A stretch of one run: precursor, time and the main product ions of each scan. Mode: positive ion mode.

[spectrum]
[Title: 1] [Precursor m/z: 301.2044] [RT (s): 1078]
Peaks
[53.9917, 11],
[73.0465, 14],
[103.0750, 12],
[110.1051, 12],
[119.9076, 11],
[125.9830, 11],
[152.1486, 14],
[165.1686, 19],
[166.0847, 17],
[185.8881, 12],
[188.0654, 15],
[196.9657, 11],
[202.1900, 14],
[218.8588, 17],
[223.1998, 11],
[257.2502, 38],
[258.2530, 100],
[276.2579, 10],
[296.7087, 15],
[299.1135, 13]

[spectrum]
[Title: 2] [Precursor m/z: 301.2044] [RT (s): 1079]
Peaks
[104.0189, 15],
[107.0945, 14],
[109.0979, 15],
[111.1131, 22],
[138.1415, 12],
[170.1833, 12],
[195.9338, 14],
[213.1898, 13],
[216.1966, 17],
[222.2263, 13],
[224.8834, 13],
[228.1817, 14],
[232.9792, 14],
[239.2355, 15],
[240.2460, 12],
[242.2465, 14],
[244.2643, 18],
[250.0657, 12],
[254.1457, 13],
[257.2519, 39],
[258.0571, 15],
[258.2483, 100],
[258.2842, 13],
[259.2502, 20],
[264.0676, 14],
[276.2562, 12],
[277.2727, 12],
[281.2712, 13],
[299.1243, 30],
[299.2697, 12]

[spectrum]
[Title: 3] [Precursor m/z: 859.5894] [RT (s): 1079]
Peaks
[173.0934, 3],
[213.0881, 3],
[217.1136, 4],
[254.1330, 2],
[283.1436, 2],
[301.2108, 25],
[301.2728, 3],
[302.2162, 7],
[315.1560, 4],
[321.8114, 2],
[329.6820, 2],
[330.2497, 2],
[337.1469, 2],
[365.2167, 3],
[369.1871, 2],
[378.3723, 3],
[391.2016, 2],
[406.3243, 2],
[437.2787, 2],
[441.2956, 100],
[442.2997, 24],
[443.3026, 11],
[456.3337, 2],
[478.4108, 2],
[505.9219, 2],
[553.2394, 2],
[609.7286, 2],
[763.4002, 2],
[841.6859, 2],
[855.5784, 2],
[855.7671, 3],
[855.8060, 4],
[856.5663, 3],
[857.5811, 3],
[857.6460, 5],
[859.5999, 3]

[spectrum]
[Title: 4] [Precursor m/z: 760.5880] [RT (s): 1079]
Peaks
[129.0918, 8],
[144.0993, 10],
[172.0993, 8],
[184.0660, 8],
[195.0933, 8],
[206.1577, 8],
[212.0116, 9],
[263.1757, 8],
[339.2808, 13],
[343.2188, 10],
[345.2943, 9],
[369.3134, 9],
[391.2791, 12],
[392.2839, 9],
[417.2980, 10],
[418.2990, 8],
[445.2829, 9],
[482.3849, 17],
[483.3798, 7],
[500.3910, 15],
[501.3925, 10],
[516.4567, 7],
[531.3007, 7],
[656.5835, 7],
[673.5341, 53],
[673.7233, 8],
[674.5413, 41],
[675.5403, 14],
[686.5815, 22],
[687.5735, 24],
[688.5635, 8],
[688.6216, 8],
[691.3578, 7],
[701.4092, 7],
[757.7463, 8],
[760.5980, 100]

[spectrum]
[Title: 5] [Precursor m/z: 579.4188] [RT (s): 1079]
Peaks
[112.9544, 5],
[129.1122, 7],
[160.1142, 6],
[175.1341, 6],
[182.0093, 5],
[182.1221, 5],
[187.1606, 5],
[191.1353, 5],
[194.9626, 5],
[273.0668, 5],
[289.1028, 6],
[296.3322, 8],
[301.2108, 100],
[302.2113, 14],
[305.1627, 6],
[311.0624, 5],
[311.2871, 5],
[319.2314, 5],
[322.1757, 6],
[324.2834, 6],
[327.2615, 5],
[338.9034, 5],
[373.1790, 5],
[395.2392, 7],
[396.4153, 5],
[436.8184, 6],
[441.2894, 11],
[450.2527, 5],
[497.5048, 5],
[575.3757, 6],
[575.4451, 5],
[576.4008, 5],
[576.4763, 6],
[577.3126, 5],
[577.4229, 9],
[577.4789, 12]

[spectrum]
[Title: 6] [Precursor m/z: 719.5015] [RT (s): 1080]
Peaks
[120.9650, 8],
[137.0560, 7],
[176.1391, 9],
[176.1813, 9],
[183.1613, 8],
[186.1436, 9],
[188.9539, 7],
[253.0464, 7],
[295.1855, 7],
[295.2436, 8],
[301.2092, 80],
[302.2141, 26],
[303.1309, 8],
[311.0799, 8],
[319.2670, 7],
[346.2899, 9],
[349.3040, 7],
[375.2544, 8],
[393.2987, 7],
[403.1209, 7],
[430.2456, 7],
[438.2858, 10],
[441.2940, 100],
[442.3016, 40],
[443.2954, 14],
[450.3245, 7],
[462.4941, 7],
[463.1107, 7],
[489.4005, 13],
[575.5013, 9],
[576.4926, 11],
[664.4548, 8],
[699.6549, 8],
[701.4619, 8],
[716.5874, 8],
[717.4529, 22]

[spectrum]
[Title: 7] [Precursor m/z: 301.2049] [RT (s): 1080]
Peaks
[45.9339, 22],
[96.9373, 21],
[120.9892, 18],
[125.1419, 28],
[129.0557, 18],
[133.0844, 20],
[138.1347, 17],
[149.0226, 22],
[155.0300, 24],
[159.1285, 20],
[170.1055, 19],
[177.8471, 19],
[187.8884, 20],
[231.9283, 19],
[233.7475, 17],
[256.8788, 23],
[257.2536, 29],
[258.2506, 100],
[259.2674, 21],
[263.9902, 19],
[271.9268, 21],
[276.2585, 19],
[283.1706, 18],
[284.1696, 21],
[287.1096, 18],
[287.1366, 17],
[295.3293, 18],
[299.1417, 20]

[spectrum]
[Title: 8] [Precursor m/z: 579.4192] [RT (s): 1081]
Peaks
[118.0516, 8],
[149.0930, 8],
[199.1257, 7],
[202.0065, 9],
[218.1062, 7],
[227.0797, 10],
[282.1600, 7],
[297.1278, 7],
[299.1245, 7],
[301.2099, 100],
[302.2163, 18],
[337.1361, 7],
[358.2289, 10],
[365.1941, 7],
[367.2814, 7],
[371.1634, 7],
[373.8255, 8],
[397.4823, 7],
[423.2373, 16],
[441.2956, 9],
[461.3222, 7],
[467.3955, 8],
[490.7711, 10],
[494.9645, 7],
[501.3812, 7],
[513.6924, 8],
[535.3485, 11],
[547.5336, 8],
[561.5383, 7],
[563.0533, 8],
[576.3858, 8],
[576.4761, 12],
[576.8853, 9],
[577.3572, 9],
[577.4760, 32],
[577.5839, 7]

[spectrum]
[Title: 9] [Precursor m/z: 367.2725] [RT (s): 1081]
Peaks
[53.9041, 22],
[203.0290, 25],
[211.1981, 25],
[217.1079, 26],
[241.2378, 29],
[252.1760, 35],
[299.2278, 25],
[301.2081, 100],
[302.0750, 22],
[302.2092, 62],
[307.2933, 23],
[320.1106, 27],
[320.2353, 27],
[340.3342, 22],
[365.1383, 22],
[365.2006, 48],
[365.2641, 54]

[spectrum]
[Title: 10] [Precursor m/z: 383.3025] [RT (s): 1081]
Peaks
[48.0514, 48],
[85.0523, 60],
[105.0752, 56],
[131.1671, 73],
[138.8914, 51],
[159.1185, 55],
[173.0804, 74],
[173.1241, 64],
[201.1587, 51],
[209.0947, 48],
[222.0243, 53],
[233.1150, 60],
[235.1373, 55],
[240.9813, 58],
[264.1551, 63],
[270.7563, 53],
[279.7180, 75],
[301.2088, 62],
[315.0950, 53],
[315.1904, 51],
[321.1870, 58],
[328.6783, 73],
[342.2311, 60],
[345.3056, 52],
[349.3712, 55],
[353.2922, 52],
[354.2580, 53],
[375.0233, 74],
[379.7638, 66],
[380.2914, 51],
[381.2264, 100],
[381.2898, 90]

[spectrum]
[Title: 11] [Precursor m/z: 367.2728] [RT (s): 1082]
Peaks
[96.0419, 37],
[101.9387, 40],
[123.1134, 41],
[134.0782, 36],
[140.1445, 40],
[141.0508, 34],
[180.8459, 37],
[183.0959, 39],
[184.8940, 38],
[188.1342, 39],
[220.1038, 42],
[235.1801, 31],
[253.1379, 34],
[263.1663, 43],
[266.0998, 34],
[301.0141, 35],
[301.2099, 100],
[302.2081, 25],
[324.3271, 32],
[329.1766, 37],
[331.2600, 31],
[336.2196, 31],
[346.2903, 32],
[358.1952, 32],
[364.1946, 41],
[365.1294, 27],
[365.1558, 38],
[365.2434, 23]

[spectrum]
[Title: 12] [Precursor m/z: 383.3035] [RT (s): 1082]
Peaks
[107.0863, 69],
[135.0271, 83],
[243.8977, 68],
[250.8724, 80],
[262.8338, 85],
[283.9815, 76],
[293.1376, 68],
[299.2245, 95],
[301.1418, 69],
[316.1206, 83],
[321.9974, 63],
[348.2227, 85],
[365.2970, 86],
[377.4441, 100],
[378.0554, 66],
[381.2485, 71],
[381.2950, 71]

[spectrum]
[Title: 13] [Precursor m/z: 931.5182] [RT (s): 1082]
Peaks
[181.1190, 17],
[183.0959, 22],
[186.1221, 18],
[199.1370, 24],
[261.1283, 26],
[301.2133, 17],
[305.1549, 18],
[371.1060, 19],
[390.1162, 17],
[421.2123, 34],
[423.2329, 31],
[423.2848, 21],
[441.2895, 100],
[454.2787, 17],
[499.3717, 22],
[506.4733, 18],
[509.5238, 18],
[513.3475, 22],
[514.3154, 25],
[515.4245, 21],
[533.3088, 19],
[585.0562, 17],
[605.3186, 54],
[606.3553, 25],
[607.3459, 23],
[731.4217, 25],
[731.4672, 31],
[733.4055, 19],
[733.4917, 19],
[803.4885, 18],
[805.4238, 17],
[806.4748, 19],
[876.3367, 18],
[928.5797, 20],
[929.1001, 18],
[929.5823, 20]

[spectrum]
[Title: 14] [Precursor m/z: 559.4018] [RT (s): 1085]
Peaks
[265.9700, 58],
[285.1100, 51],
[301.2172, 100],
[317.1832, 46],
[343.1897, 44],
[347.2948, 51],
[357.1450, 43],
[370.2170, 46],
[422.6667, 62],
[422.8878, 54],
[430.3039, 44],
[450.3208, 93],
[471.2421, 54],
[495.8242, 49],
[514.0040, 52],
[517.2428, 48],
[517.2906, 43],
[518.2595, 32],
[534.6260, 64],
[542.3393, 80],
[545.5052, 53],
[556.4259, 39],
[557.0903, 48],
[557.3737, 38],
[557.4962, 67]

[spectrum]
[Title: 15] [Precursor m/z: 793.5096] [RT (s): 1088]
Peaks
[133.0200, 12],
[136.1139, 15],
[138.0270, 13],
[178.1159, 12],
[202.9381, 12],
[206.1512, 20],
[220.1642, 12],
[221.1722, 49],
[222.1883, 16],
[236.1634, 33],
[245.8596, 13],
[250.1803, 74],
[251.1815, 20],
[252.2200, 13],
[266.1722, 37],
[301.2128, 20],
[362.2931, 12],
[375.1733, 12],
[381.1960, 12],
[390.2887, 17],
[406.7134, 12],
[408.3093, 100],
[409.1496, 12],
[409.3036, 21],
[410.3099, 17],
[441.2610, 16],
[441.2989, 20],
[443.2690, 12],
[460.2836, 13],
[497.3182, 13],
[528.3252, 12],
[531.2756, 13],
[595.5685, 12],
[789.5553, 20],
[790.7302, 16],
[791.7070, 27]

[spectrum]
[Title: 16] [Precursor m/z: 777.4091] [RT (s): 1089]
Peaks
[221.1749, 47],
[250.1782, 47],
[321.1410, 20],
[326.2072, 21],
[355.1724, 18],
[362.3008, 24],
[393.2314, 22],
[407.2694, 24],
[438.9298, 20],
[441.2878, 32],
[443.3051, 27],
[469.3249, 19],
[520.2690, 38],
[525.4332, 19],
[551.2700, 19],
[569.4421, 19],
[592.2885, 25],
[593.2858, 20],
[612.4689, 19],
[614.6431, 21],
[646.6503, 19],
[691.3524, 30],
[705.3711, 38],
[706.3685, 27],
[723.8752, 22],
[731.1691, 20],
[733.3917, 30],
[772.9042, 25],
[773.4134, 100],
[773.9120, 78],
[774.3496, 19],
[774.4188, 33],
[774.6954, 19],
[774.9186, 33],
[775.4846, 22],
[775.7793, 19]

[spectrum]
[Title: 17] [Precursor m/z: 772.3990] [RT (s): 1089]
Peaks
[99.0831, 23],
[117.0933, 28],
[137.1305, 23],
[151.0484, 28],
[200.1295, 24],
[235.1370, 24],
[278.1653, 25],
[291.2251, 23],
[301.9018, 22],
[313.1756, 25],
[349.1828, 24],
[353.1048, 25],
[354.1566, 27],
[360.2506, 24],
[371.2149, 22],
[372.2298, 27],
[400.3004, 24],
[408.3019, 63],
[418.7917, 26],
[442.2805, 24],
[560.0153, 22],
[575.2753, 24],
[637.3959, 21],
[663.8454, 22],
[667.3475, 21],
[685.3556, 22],
[691.3596, 28],
[704.4907, 24],
[706.4468, 25],
[722.8865, 100],
[723.3672, 51],
[723.8854, 25],
[756.4465, 23],
[761.4128, 33],
[762.4323, 22],
[768.5038, 24]

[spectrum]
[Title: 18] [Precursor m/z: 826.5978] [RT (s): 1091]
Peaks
[136.0647, 7],
[150.0854, 10],
[161.7982, 6],
[164.1000, 7],
[170.9941, 6],
[178.1185, 8],
[192.1323, 8],
[206.1477, 15],
[207.1531, 5],
[220.1647, 28],
[221.1728, 55],
[222.1775, 20],
[236.1588, 22],
[247.0090, 6],
[249.1678, 8],
[250.1748, 64],
[251.1795, 17],
[252.1854, 7],
[253.1552, 9],
[264.1556, 8],
[266.1694, 36],
[267.1692, 7],
[295.1775, 6],
[315.1570, 13],
[362.3003, 20],
[363.3056, 10],
[373.9131, 7],
[407.2870, 6],
[408.3052, 100],
[409.3052, 39],
[410.3102, 10],
[439.3029, 6],
[441.2946, 82],
[442.3004, 27],
[823.5707, 51],
[824.5762, 25]

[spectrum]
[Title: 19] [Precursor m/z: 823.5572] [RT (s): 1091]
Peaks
[152.0724, 12],
[166.0880, 10],
[206.1488, 17],
[212.0257, 11],
[220.1720, 22],
[221.1719, 41],
[222.1127, 10],
[222.1776, 26],
[225.1368, 9],
[236.1613, 21],
[250.1750, 62],
[251.1771, 14],
[253.1642, 16],
[266.1729, 45],
[278.0653, 10],
[282.7682, 12],
[294.1552, 10],
[295.1849, 12],
[315.1649, 11],
[362.3040, 11],
[407.3513, 10],
[408.3035, 100],
[409.3040, 12],
[419.2433, 10],
[437.2919, 9],
[441.2961, 61],
[442.2974, 20],
[601.5620, 11],
[622.3544, 10],
[789.6884, 10],
[819.4594, 31],
[819.5497, 10],
[820.4863, 39],
[821.1444, 10],
[821.4968, 10],
[821.5977, 11]

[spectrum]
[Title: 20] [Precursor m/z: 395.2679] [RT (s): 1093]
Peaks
[168.1798, 7],
[170.0512, 9],
[177.7916, 7],
[179.0358, 9],
[187.0275, 8],
[191.0035, 8],
[199.0220, 8],
[216.1677, 9],
[248.9626, 9],
[253.0620, 7],
[259.1042, 7],
[260.2524, 8],
[263.2569, 7],
[281.0948, 8],
[283.8579, 8],
[294.7040, 8],
[295.2099, 7],
[308.3727, 7],
[313.1762, 11],
[313.2784, 8],
[314.2878, 10],
[315.1801, 10],
[327.2302, 13],
[328.2284, 6],
[332.1592, 8],
[333.8699, 7],
[335.0530, 7],
[337.1877, 7],
[339.1752, 9],
[354.1910, 7],
[358.8059, 6],
[392.3053, 7],
[393.2083, 100]

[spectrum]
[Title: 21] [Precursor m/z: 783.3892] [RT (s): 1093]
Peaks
[119.1269, 11],
[175.1370, 11],
[184.0736, 14],
[222.1461, 12],
[236.1544, 10],
[250.1763, 10],
[267.1627, 11],
[312.1661, 10],
[383.2514, 13],
[395.2771, 15],
[408.3050, 14],
[411.3637, 11],
[433.1967, 15],
[435.7257, 12],
[450.9802, 11],
[578.8050, 14],
[589.4457, 13],
[593.3082, 10],
[598.3051, 14],
[653.3143, 13],
[682.3745, 10],
[684.3361, 12],
[697.8514, 12],
[698.3405, 10],
[740.1159, 11],
[769.7775, 10],
[779.4094, 31],
[779.5498, 100],
[779.8943, 15],
[780.4030, 15],
[780.4602, 17],
[780.5607, 86],
[781.1863, 22],
[781.4175, 15],
[781.4390, 14],
[781.5485, 37]

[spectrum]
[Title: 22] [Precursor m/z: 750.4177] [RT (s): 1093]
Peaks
[48.0447, 26],
[172.1305, 59],
[200.1280, 42],
[243.1772, 37],
[248.2283, 25],
[250.7307, 26],
[272.1485, 40],
[273.1560, 25],
[326.2115, 24],
[333.1611, 22],
[341.2127, 23],
[343.2241, 77],
[344.2274, 38],
[357.7134, 21],
[371.2165, 100],
[372.2079, 42],
[395.2676, 22],
[398.2092, 22],
[398.2450, 25],
[443.2396, 22],
[492.7976, 31],
[542.3421, 72],
[543.3599, 31],
[563.4725, 22],
[591.7094, 23],
[630.4860, 22],
[641.8774, 23],
[642.3364, 21],
[642.3918, 31],
[656.3840, 23],
[727.4500, 40],
[730.1323, 25],
[741.4297, 41],
[741.9349, 38],
[742.5220, 24],
[746.7285, 26]

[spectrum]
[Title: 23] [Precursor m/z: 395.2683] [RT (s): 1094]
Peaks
[139.0742, 7],
[153.0339, 9],
[174.9869, 7],
[178.9502, 9],
[183.0741, 8],
[186.1028, 9],
[212.1767, 8],
[220.2807, 8],
[223.0395, 7],
[258.1500, 9],
[273.2443, 9],
[276.1837, 7],
[313.1685, 14],
[313.2737, 9],
[315.1654, 7],
[325.3271, 7],
[327.2245, 15],
[333.1704, 10],
[335.2531, 9],
[335.8616, 9],
[337.3698, 7],
[339.1829, 8],
[341.0576, 9],
[349.2071, 9],
[360.4017, 8],
[381.4642, 9],
[382.2498, 7],
[392.0680, 7],
[392.3281, 7],
[393.2069, 100],
[393.2629, 8],
[393.3046, 13]

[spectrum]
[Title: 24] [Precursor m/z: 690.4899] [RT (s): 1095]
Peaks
[107.9716, 8],
[109.1017, 11],
[125.1347, 6],
[135.1079, 7],
[149.1288, 8],
[149.9740, 7],
[172.9284, 7],
[177.1654, 8],
[217.0930, 10],
[219.1968, 6],
[234.2588, 9],
[248.2497, 7],
[280.2610, 14],
[293.3144, 6],
[311.2659, 9],
[315.1528, 7],
[353.2993, 7],
[355.2624, 7],
[357.2836, 7],
[367.1781, 6],
[384.2761, 7],
[395.2780, 9],
[473.3219, 6],
[480.7425, 7],
[489.9601, 7],
[499.9093, 8],
[523.5187, 6],
[549.4874, 100],
[550.4890, 33],
[551.4998, 18],
[579.5845, 6],
[686.4732, 9],
[686.9510, 10],
[687.4249, 10],
[687.4706, 20],
[688.4751, 6]

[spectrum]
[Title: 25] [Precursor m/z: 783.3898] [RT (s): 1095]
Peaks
[165.0911, 7],
[172.9833, 8],
[184.0692, 10],
[221.1826, 14],
[223.1525, 8],
[236.1614, 8],
[237.1649, 8],
[237.9840, 7],
[243.9253, 7],
[377.0647, 7],
[395.2747, 9],
[408.3017, 9],
[409.9269, 7],
[411.2507, 12],
[415.3326, 7],
[441.2969, 11],
[452.1255, 11],
[469.3119, 7],
[497.3847, 7],
[598.2965, 7],
[603.5370, 11],
[604.5493, 8],
[621.2236, 7],
[685.4202, 8],
[699.5480, 15],
[709.6404, 7],
[711.7894, 7],
[779.4302, 24],
[779.5453, 100],
[780.5445, 69],
[781.1901, 33],
[781.5418, 17],
[781.7143, 9]

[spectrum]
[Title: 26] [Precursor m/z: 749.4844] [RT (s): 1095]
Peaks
[156.0749, 26],
[172.1303, 35],
[173.1355, 29],
[199.0525, 27],
[201.1357, 40],
[214.1178, 26],
[243.1705, 34],
[247.2315, 32],
[273.1567, 31],
[284.1324, 27],
[288.9436, 29],
[334.8228, 26],
[343.2202, 100],
[344.9761, 31],
[371.2078, 36],
[373.2327, 28],
[373.2904, 33],
[375.3236, 28],
[381.2660, 26],
[395.2697, 36],
[432.2997, 30],
[441.3183, 43],
[442.3056, 26],
[506.2933, 40],
[514.3126, 35],
[544.3520, 36],
[556.3427, 26],
[565.1517, 30],
[614.4902, 30],
[643.9048, 30],
[646.9844, 31],
[655.8726, 56],
[656.8815, 28],
[727.7072, 28],
[741.9131, 64],
[747.5629, 42]

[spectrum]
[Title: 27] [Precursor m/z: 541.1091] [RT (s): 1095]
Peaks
[152.1438, 53],
[155.0125, 57],
[174.0636, 69],
[193.9135, 59],
[206.9930, 56],
[222.1457, 75],
[269.2451, 100],
[271.9889, 48],
[282.2783, 64],
[283.0833, 65],
[299.2688, 53],
[300.0854, 56],
[301.0723, 81],
[334.0620, 60],
[337.1468, 47],
[371.1898, 69],
[371.2473, 63],
[385.1740, 55],
[436.2193, 52],
[441.2962, 61],
[442.2891, 37],
[442.3224, 65],
[455.4326, 51],
[456.1762, 47],
[482.2352, 49],
[484.8360, 49],
[507.1177, 47],
[532.4506, 48],
[538.4034, 53],
[539.2469, 51],
[539.3112, 53],
[539.4592, 48],
[539.5285, 55]

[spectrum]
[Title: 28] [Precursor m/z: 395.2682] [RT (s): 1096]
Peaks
[129.0914, 6],
[132.9966, 6],
[142.9357, 6],
[214.0444, 6],
[221.1346, 4],
[222.8754, 5],
[232.9713, 5],
[247.9355, 5],
[264.1735, 5],
[265.2454, 7],
[268.1513, 5],
[279.1679, 5],
[279.8400, 6],
[285.2802, 5],
[299.1646, 5],
[306.9816, 4],
[313.2635, 6],
[315.1786, 7],
[317.0399, 6],
[326.1919, 5],
[327.2347, 5],
[346.7889, 7],
[350.1887, 5],
[350.9900, 4],
[354.7851, 5],
[367.7722, 5],
[368.8036, 5],
[372.8587, 6],
[376.9322, 5],
[381.1871, 4],
[391.1570, 5],
[393.0527, 5],
[393.2080, 100],
[393.2949, 11]

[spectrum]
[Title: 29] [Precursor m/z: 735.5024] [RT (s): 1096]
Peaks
[144.0969, 40],
[149.0852, 30],
[158.9622, 28],
[175.1282, 40],
[187.0021, 30],
[236.1509, 58],
[241.1596, 32],
[264.1832, 35],
[291.1971, 32],
[319.1090, 36],
[319.1557, 33],
[371.1427, 30],
[377.2337, 30],
[401.2595, 32],
[447.8850, 30],
[448.3864, 35],
[456.3596, 42],
[463.1819, 30],
[474.3787, 100],
[480.4836, 32],
[484.4008, 32],
[500.3980, 73],
[502.4387, 32],
[538.3948, 32],
[606.9969, 32],
[631.5383, 33],
[646.3295, 32],
[675.8253, 32],
[688.1284, 32],
[717.4591, 45],
[730.1663, 31],
[731.9529, 40],
[732.5247, 50],
[732.6208, 30],
[733.4494, 60],
[733.5511, 65]

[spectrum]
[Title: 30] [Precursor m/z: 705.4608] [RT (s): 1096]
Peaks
[151.1483, 5],
[185.9855, 7],
[186.1375, 5],
[197.9666, 4],
[198.1515, 4],
[223.1548, 5],
[228.8158, 6],
[254.1480, 5],
[262.8617, 4],
[289.0984, 4],
[351.2287, 5],
[351.2548, 4],
[357.2412, 4],
[402.2050, 4],
[408.2108, 5],
[419.2875, 7],
[425.2837, 4],
[441.2933, 4],
[447.3376, 6],
[455.2953, 4],
[463.1948, 5],
[501.7118, 5],
[526.9977, 6],
[561.4653, 4],
[561.5053, 5],
[568.2678, 5],
[572.9748, 5],
[577.4286, 5],
[684.6347, 4],
[685.6141, 5],
[701.4226, 5],
[702.9785, 5],
[703.4702, 17],
[703.5345, 9],
[703.5889, 10],
[705.4706, 100]

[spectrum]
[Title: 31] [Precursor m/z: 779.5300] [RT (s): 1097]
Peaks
[176.1388, 38],
[226.9474, 35],
[231.9249, 36],
[232.9748, 35],
[251.1746, 37],
[255.9413, 32],
[257.0091, 46],
[301.2033, 54],
[323.1978, 35],
[338.1742, 33],
[341.0146, 40],
[346.2747, 36],
[371.1627, 43],
[395.2999, 32],
[411.9601, 35],
[425.2353, 35],
[435.1969, 39],
[452.7855, 39],
[496.2929, 32],
[520.2580, 36],
[534.2750, 36],
[557.1265, 33],
[608.2935, 35],
[631.5997, 42],
[632.9710, 37],
[657.1642, 42],
[674.4218, 42],
[678.3580, 35],
[694.9762, 35],
[705.3726, 47],
[738.9667, 40],
[759.5326, 38],
[776.5511, 40],
[777.4292, 100],
[777.5675, 58],
[777.6678, 66]

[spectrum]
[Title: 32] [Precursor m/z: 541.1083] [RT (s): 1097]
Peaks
[148.0689, 37],
[152.1462, 42],
[170.1805, 36],
[175.0891, 33],
[183.1370, 36],
[184.1366, 39],
[185.1210, 50],
[201.1527, 32],
[210.1548, 38],
[265.2459, 38],
[265.9596, 45],
[283.0361, 30],
[285.2270, 31],
[297.2748, 32],
[301.0514, 38],
[302.3582, 45],
[328.9664, 30],
[345.9731, 30],
[391.0397, 38],
[418.0137, 32],
[441.2986, 100],
[449.3403, 34],
[458.2357, 30],
[463.3200, 31],
[472.7414, 34],
[472.9232, 40],
[504.1008, 36],
[506.1183, 38],
[507.1002, 31],
[522.4031, 35],
[538.3959, 59],
[538.5848, 30],
[538.8856, 30],
[539.3360, 31],
[539.5881, 34]

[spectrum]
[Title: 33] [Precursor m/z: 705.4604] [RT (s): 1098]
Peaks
[95.0844, 23],
[121.1007, 28],
[129.9842, 24],
[160.9765, 26],
[167.9728, 26],
[176.0728, 25],
[195.0958, 28],
[217.1045, 25],
[236.9889, 32],
[287.1935, 29],
[297.0758, 28],
[308.7564, 30],
[353.3214, 23],
[372.2026, 27],
[375.3503, 23],
[415.3200, 31],
[425.0301, 23],
[445.1269, 34],
[466.2233, 25],
[468.9580, 28],
[504.9368, 64],
[537.1820, 26],
[561.4901, 27],
[611.4541, 23],
[613.4194, 39],
[615.3484, 33],
[647.9157, 23],
[651.4173, 27],
[672.3231, 28],
[685.5791, 26],
[694.0530, 25],
[695.0916, 23],
[701.9566, 28],
[702.5100, 31],
[703.4525, 100],
[703.5319, 23]

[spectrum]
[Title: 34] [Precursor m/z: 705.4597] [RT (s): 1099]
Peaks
[133.0980, 28],
[173.0829, 28],
[213.0154, 29],
[223.0635, 28],
[225.1102, 29],
[233.0692, 27],
[236.1605, 43],
[251.1747, 31],
[252.1567, 28],
[273.1422, 30],
[281.0641, 43],
[293.1268, 29],
[337.1321, 27],
[340.1685, 29],
[343.1743, 28],
[344.1448, 32],
[349.1736, 32],
[356.0672, 30],
[401.1905, 34],
[404.3325, 26],
[432.0969, 27],
[445.1188, 28],
[448.3033, 29],
[457.0736, 28],
[466.2347, 29],
[525.5973, 30],
[548.2783, 26],
[562.4873, 27],
[563.3219, 36],
[601.4700, 27],
[647.9059, 26],
[701.5323, 38],
[701.6512, 27],
[702.4406, 30],
[702.5372, 27],
[703.4689, 100]

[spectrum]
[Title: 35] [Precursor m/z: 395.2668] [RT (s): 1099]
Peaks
[111.1214, 6],
[157.0113, 5],
[183.9652, 6],
[195.0654, 7],
[240.9254, 6],
[251.7586, 7],
[267.2792, 5],
[289.1364, 6],
[325.1440, 7],
[327.2281, 15],
[328.2325, 12],
[335.2579, 6],
[344.2371, 6],
[349.2220, 5],
[351.1523, 6],
[361.2259, 5],
[370.6722, 5],
[380.2949, 6],
[392.1664, 5],
[392.2610, 6],
[393.2062, 100],
[393.2955, 6],
[393.3470, 4]

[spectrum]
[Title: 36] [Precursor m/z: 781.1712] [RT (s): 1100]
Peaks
[79.9333, 26],
[223.0565, 28],
[233.1788, 25],
[237.1530, 25],
[265.7590, 22],
[299.0936, 22],
[300.0652, 26],
[305.0992, 26],
[343.0255, 21],
[349.2485, 21],
[362.9232, 21],
[365.2132, 22],
[369.2372, 22],
[371.1865, 21],
[372.1228, 23],
[393.2044, 23],
[395.2725, 39],
[396.2672, 26],
[411.2060, 22],
[457.2999, 28],
[459.3068, 21],
[486.4201, 21],
[506.0881, 27],
[577.5267, 22],
[610.3437, 23],
[699.5377, 51],
[723.4031, 25],
[737.3564, 22],
[738.4810, 22],
[739.0166, 25],
[762.3509, 25],
[765.6739, 21],
[778.4697, 27],
[778.9056, 22],
[779.4044, 24],
[779.5154, 100]

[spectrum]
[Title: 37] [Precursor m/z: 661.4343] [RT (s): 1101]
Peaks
[109.1081, 66],
[152.0778, 45],
[164.8715, 66],
[181.0815, 59],
[186.1193, 42],
[200.0988, 48],
[205.8979, 51],
[215.0161, 43],
[217.1090, 53],
[224.9195, 50],
[244.1681, 60],
[244.2272, 43],
[253.1284, 42],
[254.2348, 49],
[268.2535, 40],
[285.2612, 59],
[293.2023, 53],
[300.2617, 47],
[306.2580, 46],
[344.9766, 43],
[376.9145, 46],
[377.3010, 45],
[422.2862, 40],
[428.3654, 42],
[439.2038, 91],
[452.2954, 45],
[523.4752, 100],
[524.4811, 80],
[590.9636, 43],
[617.4006, 42],
[651.2043, 45],
[657.4848, 59],
[657.9057, 47],
[658.0181, 72],
[659.1469, 52],
[659.5325, 73]

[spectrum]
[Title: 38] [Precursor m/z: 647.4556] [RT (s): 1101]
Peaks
[171.2028, 30],
[174.0271, 33],
[199.1145, 40],
[206.2008, 29],
[217.1056, 41],
[230.2491, 34],
[269.1312, 33],
[277.1342, 34],
[277.1972, 30],
[282.2705, 34],
[305.1583, 34],
[314.8832, 37],
[317.1867, 34],
[333.1646, 37],
[340.2866, 28],
[362.2713, 28],
[395.2119, 30],
[417.2540, 30],
[419.3668, 34],
[509.4470, 59],
[511.4665, 28],
[517.7879, 34],
[577.4617, 33],
[585.4268, 28],
[594.3021, 30],
[636.3018, 31],
[638.2513, 40],
[643.7946, 28],
[644.4261, 51],
[644.4968, 49],
[644.5479, 34],
[644.5943, 32],
[644.8871, 33],
[645.3895, 62],
[645.4910, 100],
[645.5582, 33]

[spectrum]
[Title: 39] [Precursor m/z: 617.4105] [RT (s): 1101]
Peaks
[116.0512, 8],
[166.1210, 8],
[173.0888, 7],
[193.0997, 8],
[217.1052, 8],
[227.1398, 8],
[280.1468, 7],
[295.1789, 7],
[311.2698, 7],
[336.1722, 8],
[337.1423, 15],
[339.1933, 8],
[360.2398, 8],
[370.3089, 8],
[377.1851, 8],
[415.1425, 9],
[441.3064, 8],
[459.3537, 8],
[468.3041, 10],
[505.4435, 7],
[526.3011, 7],
[544.4317, 8],
[549.9490, 7],
[554.6875, 7],
[555.4143, 7],
[570.9114, 8],
[574.9944, 7],
[575.2140, 9],
[599.3884, 7],
[599.5054, 8],
[599.5638, 7],
[613.9041, 7],
[615.4467, 9],
[615.4993, 10],
[615.5638, 14],
[617.4196, 100]

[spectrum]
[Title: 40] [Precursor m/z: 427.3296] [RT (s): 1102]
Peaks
[69.9269, 56],
[103.0551, 49],
[178.9000, 45],
[197.1367, 45],
[232.0407, 53],
[235.1161, 49],
[244.2647, 41],
[261.1651, 42],
[282.8896, 48],
[301.1212, 52],
[318.9830, 54],
[327.2231, 51],
[340.2647, 41],
[345.1986, 44],
[371.1483, 49],
[371.3248, 44],
[375.0545, 44],
[385.2314, 100],
[407.2643, 68],
[409.3839, 47],
[424.2438, 51],
[425.2403, 40],
[425.3309, 66],
[425.7620, 46]

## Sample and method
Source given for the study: Microbial and fungal isolates from lichen
Acquired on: maXis
Material: agar culture extract
Study: Lichen isolates
